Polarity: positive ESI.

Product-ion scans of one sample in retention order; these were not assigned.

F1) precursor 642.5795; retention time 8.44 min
{115.9634, 1055};{121.1023, 617}
{135.1166, 871};{163.1500, 573}
{195.9198, 906};{213.9290, 1200}
{236.9495, 482};{250.2538, 1499}
{252.2657, 685};{254.9589, 583}
{262.2534, 9999};{263.2557, 1781}
{264.2687, 4487};{280.2627, 2385}
{282.2820, 594};{283.2610, 536}
{323.2735, 726};{341.2880, 454}
{358.3112, 1611};{359.3156, 505}
{528.4742, 604};{610.5984, 536}
{628.6068, 1293};{639.5269, 1567}
{640.4433, 939};{640.5547, 679}
{640.9442, 709};{642.5790, 4199}

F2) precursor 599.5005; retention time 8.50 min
{95.0865, 294};{142.9369, 238}
{179.0029, 516};{236.2346, 275}
{262.2539, 2861};{263.0953, 244}
{263.2562, 444};{303.2315, 738}
{319.2646, 441};{320.2639, 381}
{596.4039, 294};{596.5997, 259}
{599.5027, 9999}

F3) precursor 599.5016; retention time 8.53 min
{179.0033, 221};{187.1471, 216}
{250.2494, 246};{262.2533, 1431}
{264.2735, 241};{280.2613, 332}
{303.2320, 1256};{314.2066, 216}
{319.2617, 429};{320.2696, 282}
{341.3100, 265};{558.0085, 337}
{596.4932, 227};{597.4279, 232}
{599.5002, 9999}

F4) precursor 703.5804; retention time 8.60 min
{177.1270, 504};{184.0756, 2043}
{189.1637, 467};{231.2135, 404}
{355.0728, 509};{357.0656, 604}
{371.0988, 520};{421.3287, 3230}
{422.3327, 861};{463.3512, 1282}
{464.3565, 830};{587.4948, 1129}
{588.5012, 956};{700.5287, 431}
{701.5518, 809};{703.5786, 9999}

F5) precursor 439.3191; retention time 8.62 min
{97.0648, 529};{109.0994, 799}
{173.0201, 9999};{174.0243, 1251}
{437.2065, 709};{437.2377, 1544}

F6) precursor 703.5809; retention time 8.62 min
{121.1008, 755};{135.1189, 514}
{137.1335, 860};{164.9257, 551}
{175.1498, 779};{184.0725, 2556}
{187.1458, 557};{195.0044, 773}
{223.0666, 631};{285.0090, 520}
{359.2965, 582};{421.3277, 2030}
{422.3342, 1435};{463.3594, 1442}
{464.3592, 823};{587.4976, 1460}
{588.5003, 1572};{700.6283, 576}
{701.3702, 680};{701.5619, 909}
{703.5806, 9999}

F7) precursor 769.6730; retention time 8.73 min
{164.9842, 896};{179.0000, 3327}
{180.0014, 717};{180.9810, 1175}
{194.9958, 2793};{196.0008, 346}
{196.9762, 334};{197.0143, 1371}
{198.0126, 243};{198.9931, 710}
{210.9895, 1256};{213.0062, 1393}
{214.0076, 346};{214.9821, 495}
{215.0025, 483};{229.0019, 1562}
{230.0045, 286};{249.0801, 522}
{263.0931, 520};{267.0883, 607}
{281.1054, 740};{283.0855, 394}
{417.2649, 433};{435.2777, 729}
{436.2755, 539};{449.2979, 406}
{767.5883, 465};{769.6741, 9999}

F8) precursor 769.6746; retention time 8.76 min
{164.9853, 1113};{179.0011, 3388}
{179.9987, 280};{180.9797, 699}
{180.9997, 477};{181.9792, 363}
{194.9969, 1782};{196.9760, 535}
{197.0123, 1714};{198.9905, 533}
{210.9908, 847};{213.0059, 1207}
{214.0078, 446};{214.9865, 565}
{229.0023, 1535};{230.9960, 290}
{249.0818, 525};{263.0924, 410}
{265.0730, 250};{267.0900, 573}
{268.0892, 284};{281.1024, 334}
{417.2645, 381};{435.2820, 881}
{449.2893, 589};{450.2958, 288}
{767.6180, 308};{769.6752, 9999}

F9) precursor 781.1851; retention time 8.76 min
{223.0626, 643};{224.0672, 155}
{225.0476, 161};{267.9940, 161}
{281.0496, 297};{282.0491, 180}
{283.0469, 184};{285.0119, 173}
{299.0619, 388};{300.0642, 360}
{301.0605, 330};{341.0177, 249}
{342.0137, 242};{343.0144, 173}
{355.0699, 1290};{356.0710, 1075}
{357.0685, 1170};{358.0718, 371}
{359.0316, 312};{360.0247, 184}
{361.0284, 300};{371.0983, 324}
{372.1013, 319};{373.0984, 444}
{374.1018, 155};{429.0865, 286}
{431.0815, 316};{781.1877, 9999}

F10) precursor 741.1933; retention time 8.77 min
{73.0483, 804};{147.0659, 3005}
{149.0443, 4196};{167.0552, 1950}
{207.0323, 1575};{221.0835, 2524}
{222.0848, 768};{225.0427, 1565}
{239.0956, 2378};{281.0511, 8437}
{282.0517, 2273};{283.0493, 1407}
{285.0109, 1198};{299.0617, 9999}
{300.0638, 2228};{301.0592, 1080}
{341.0170, 4433};{342.0182, 1157}
{344.9767, 1490};{355.0690, 2488}
{357.0648, 771};{359.0280, 4624}
{360.0290, 1898};{415.0365, 3222}
{416.0374, 1114};{417.0341, 882}
{429.0884, 1611};{503.1076, 870}

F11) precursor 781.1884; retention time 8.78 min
{73.0463, 292};{223.0627, 594}
{224.0637, 240};{266.9984, 284}
{268.0005, 255};{281.0524, 311}
{285.0054, 477};{287.0088, 280}
{297.0866, 218};{299.0622, 558}
{300.0625, 352};{301.0596, 327}
{341.0183, 298};{342.0193, 290}
{343.0164, 438};{355.0700, 1188}
{356.0701, 1257};{357.0674, 1814}
{359.0275, 718};{360.0268, 369}
{361.0279, 478};{371.0995, 492}
{372.1021, 359};{373.1004, 444}
{429.0933, 296};{430.0887, 209}
{431.0826, 232};{781.1885, 9999}

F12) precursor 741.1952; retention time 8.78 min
{73.0473, 1660};{147.0659, 4074}
{149.0461, 5317};{167.0541, 1568}
{207.0323, 1650};{221.0846, 2167}
{225.0439, 2859};{239.0941, 3154}
{281.0506, 8290};{282.0524, 2934}
{283.0487, 1193};{299.0607, 9999}
{300.0615, 4577};{301.0588, 2898}
{326.9629, 1843};{341.0187, 5283}
{342.0206, 1175};{344.9767, 2573}
{355.0676, 2807};{359.0269, 6362}
{360.0302, 2624};{415.0349, 3291}
{416.0315, 1079};{417.0362, 1207}
{503.1084, 1252};{738.6086, 1267}
{739.5799, 1038};{739.6082, 1079}
